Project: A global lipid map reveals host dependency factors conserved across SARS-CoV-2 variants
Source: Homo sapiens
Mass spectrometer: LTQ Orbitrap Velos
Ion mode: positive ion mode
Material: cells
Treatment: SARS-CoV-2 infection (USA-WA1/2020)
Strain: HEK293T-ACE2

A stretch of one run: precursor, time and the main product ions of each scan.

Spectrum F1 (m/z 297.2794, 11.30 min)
296.1442: 2
296.2387: 33
297.1493: 1
297.2171: 1
297.2453: 7
297.2801: 100

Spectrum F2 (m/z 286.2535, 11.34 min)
285.1552: 1
285.2422: 7
285.2760: 2
285.2993: 100
285.3549: 1
286.0661: 1
286.1283: 1
286.1598: 5
286.1974: 1
286.2312: 1
286.2541: 76
286.2986: 13

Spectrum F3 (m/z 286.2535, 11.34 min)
96.0857: 19
111.0491: 15
113.0674: 7
114.1249: 9
136.0337: 14
140.1669: 9
169.1636: 32
182.0392: 10
191.2337: 9
191.8661: 4
193.1228: 17
230.1841: 26
237.2936: 7
244.0292: 16
251.2127: 4
258.1506: 10
268.2287: 100
269.1907: 33
281.0051: 26

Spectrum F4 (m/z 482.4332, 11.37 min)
130.0867: 100
175.1448: 55
308.2961: 54
482.4334: 75

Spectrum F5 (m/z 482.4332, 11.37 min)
130.0423: 100
175.0952: 82
283.2137: 3
308.2994: 51
379.4365: 2
465.4095: 23

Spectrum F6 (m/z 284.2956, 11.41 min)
283.2282: 1
283.2642: 18
284.1462: 1
284.2378: 12
284.2684: 7
284.2956: 100
284.3426: 1
284.3543: 1

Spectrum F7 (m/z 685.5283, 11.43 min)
161.0290: 18
227.2126: 23
256.2625: 29
420.4850: 25
430.1275: 14
457.3506: 15
515.4111: 16
570.6069: 21
574.2297: 16
587.5931: 24
600.3469: 17
605.1171: 16
626.4957: 20
627.3649: 23
631.3638: 18
647.0195: 17
647.7568: 20
648.6861: 77
649.7656: 32
659.5238: 34
664.5483: 37
667.6125: 100

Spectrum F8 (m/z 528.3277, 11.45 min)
120.9619: 11
129.0004: 3
130.9688: 100
196.9824: 53
207.0680: 17
209.0002: 14
223.0439: 10
225.0403: 66
235.0654: 3
251.0522: 53
287.1367: 5
301.0879: 71
303.0842: 10
327.0810: 4
329.1115: 13
355.1280: 10
405.1802: 62
425.4193: 2
433.1910: 4
469.3434: 6
492.2415: 3
510.3769: 4

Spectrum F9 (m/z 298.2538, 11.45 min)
297.1495: 1
297.2425: 7
297.2804: 23
298.0777: 1
298.1614: 3
298.1947: 1
298.2030: 1
298.2542: 100
298.2815: 7
298.3064: 1
298.3180: 1

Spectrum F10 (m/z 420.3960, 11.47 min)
131.0203: 35
171.0762: 9
180.1647: 14
181.9945: 12
210.0784: 14
253.1287: 24
254.2445: 7
306.1584: 12
321.1811: 24
346.3369: 33
358.2853: 12
361.0096: 13
362.2075: 20
364.3393: 8
379.3166: 12
384.4145: 8
385.3091: 10
388.3746: 21
392.2379: 33
402.3496: 88
403.2946: 100
411.1957: 8

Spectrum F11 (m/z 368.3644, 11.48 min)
100.1116: 15
201.2296: 18
269.1911: 31
276.1056: 16
290.1136: 16
339.0320: 17
350.3431: 100
354.7163: 17
359.6768: 20

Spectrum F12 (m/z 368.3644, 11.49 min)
83.0765: 5
97.1269: 5
113.1290: 6
133.1774: 9
163.1545: 6
200.0290: 5
202.1836: 5
229.9642: 6
238.1802: 5
241.2588: 4
244.1987: 8
269.1855: 26
276.3129: 4
284.3493: 5
299.3120: 3
308.2364: 6
310.1852: 10
327.1304: 13
332.2490: 13
333.0776: 9
350.3444: 100
351.3633: 16

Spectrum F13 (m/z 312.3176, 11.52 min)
311.1644: 1
311.2628: 14
311.3149: 100
311.3683: 1
311.3802: 1
312.0844: 1
312.1776: 3
312.2700: 42
312.3181: 73
312.3619: 1

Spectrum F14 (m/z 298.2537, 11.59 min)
297.1509: 1
297.2418: 6
297.2803: 2
297.3358: 37
298.0763: 1
298.1606: 3
298.1949: 1
298.2541: 100
298.3059: 1
298.3185: 1
298.3367: 5

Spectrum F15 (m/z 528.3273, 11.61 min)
117.0094: 14
129.0676: 3
131.0125: 27
197.0134: 2
225.1159: 4
235.0797: 100
251.0898: 3
301.1105: 3
311.0988: 4
405.2853: 3
511.4390: 4

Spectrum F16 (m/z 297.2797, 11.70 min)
296.1450: 1
296.2385: 14
296.3324: 22
297.1501: 1
297.2799: 100
297.3032: 2
297.3339: 6

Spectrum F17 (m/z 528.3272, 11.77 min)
116.9831: 13
129.0611: 3
130.9821: 22
209.0221: 2
225.0483: 2
235.0632: 100
251.0515: 2
301.1689: 2
311.0555: 6
355.1693: 2

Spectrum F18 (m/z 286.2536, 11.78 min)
285.2420: 5
285.2993: 19
286.0670: 2
286.1278: 1
286.1599: 8
286.2540: 100
286.3054: 5

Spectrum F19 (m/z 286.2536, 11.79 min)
98.1153: 7
107.1255: 4
113.1251: 9
114.0760: 10
121.0822: 7
128.0452: 4
150.0855: 3
166.9302: 5
175.1846: 5
190.1942: 3
204.1708: 21
212.2516: 15
223.1346: 6
226.1552: 13
227.0703: 11
229.1952: 6
244.1695: 15
245.1675: 7
250.1849: 3
252.2933: 10
268.3112: 100
269.2260: 36

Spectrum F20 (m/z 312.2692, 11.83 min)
311.2592: 21
311.3160: 34
312.0854: 1
312.1779: 7
312.2699: 100
312.3189: 22
312.3619: 3

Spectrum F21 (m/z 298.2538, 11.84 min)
297.1505: 1
297.2433: 6
297.2811: 19
297.3367: 2
298.0813: 1
298.1617: 3
298.1956: 1
298.2041: 1
298.2284: 2
298.2544: 100
298.2776: 5
298.3129: 7

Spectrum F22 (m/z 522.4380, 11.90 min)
311.2967: 15
505.3744: 100
505.9849: 65

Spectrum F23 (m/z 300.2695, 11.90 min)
299.1682: 1
299.2575: 33
299.3144: 16
300.0951: 2
300.1466: 29
300.1767: 11
300.2383: 2
300.2695: 100
300.3208: 2

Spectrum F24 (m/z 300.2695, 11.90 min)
114.1436: 6
124.0623: 4
133.1613: 2
144.0927: 5
157.1289: 6
159.0995: 3
160.2098: 3
173.1039: 2
184.1860: 4
188.2255: 12
207.7692: 3
210.9599: 3
212.0217: 2
223.0356: 2
225.2485: 5
243.2924: 12
254.2721: 3
259.0537: 3
265.2306: 7
281.0893: 5
282.2139: 54
283.2061: 100

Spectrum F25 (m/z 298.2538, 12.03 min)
297.1535: 1
297.2406: 6
297.2785: 2
297.3355: 1
298.0754: 1
298.1604: 4
298.2541: 100
298.3112: 84
298.3387: 1
298.3535: 2
298.3711: 1

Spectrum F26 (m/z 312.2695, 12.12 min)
311.2581: 13
311.2921: 1
311.3198: 4
312.0852: 1
312.1786: 5
312.2696: 100
312.2980: 2
312.3159: 3
312.3554: 3

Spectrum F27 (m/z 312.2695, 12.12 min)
112.0944: 12
125.0779: 10
135.1068: 8
142.1893: 8
156.1473: 10
183.2052: 17
187.2024: 17
188.1767: 15
196.2514: 7
229.2542: 7
233.2243: 6
236.2159: 10
241.2380: 7
253.0954: 7
256.2767: 7
265.1913: 10
267.3229: 21
268.2238: 6
270.1948: 24
277.3452: 8
294.2654: 100
295.3633: 60

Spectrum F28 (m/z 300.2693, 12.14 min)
299.1696: 1
299.2575: 23
299.3141: 9
300.0933: 1
300.1465: 26
300.1763: 9
300.2384: 2
300.2695: 100
300.3211: 1

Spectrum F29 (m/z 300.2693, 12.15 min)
111.0338: 3
155.0572: 4
157.0322: 4
166.1324: 5
173.1969: 4
201.1758: 5
223.1244: 4
240.1576: 11
241.0712: 8
244.2624: 15
254.2858: 35
258.3191: 20
264.8112: 20
271.2775: 14
283.3022: 100
284.7963: 5
294.0890: 8
298.1997: 9

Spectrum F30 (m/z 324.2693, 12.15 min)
323.2275: 4
323.2590: 18
324.0978: 1
324.1781: 5
324.2334: 3
324.2699: 100
324.3286: 1
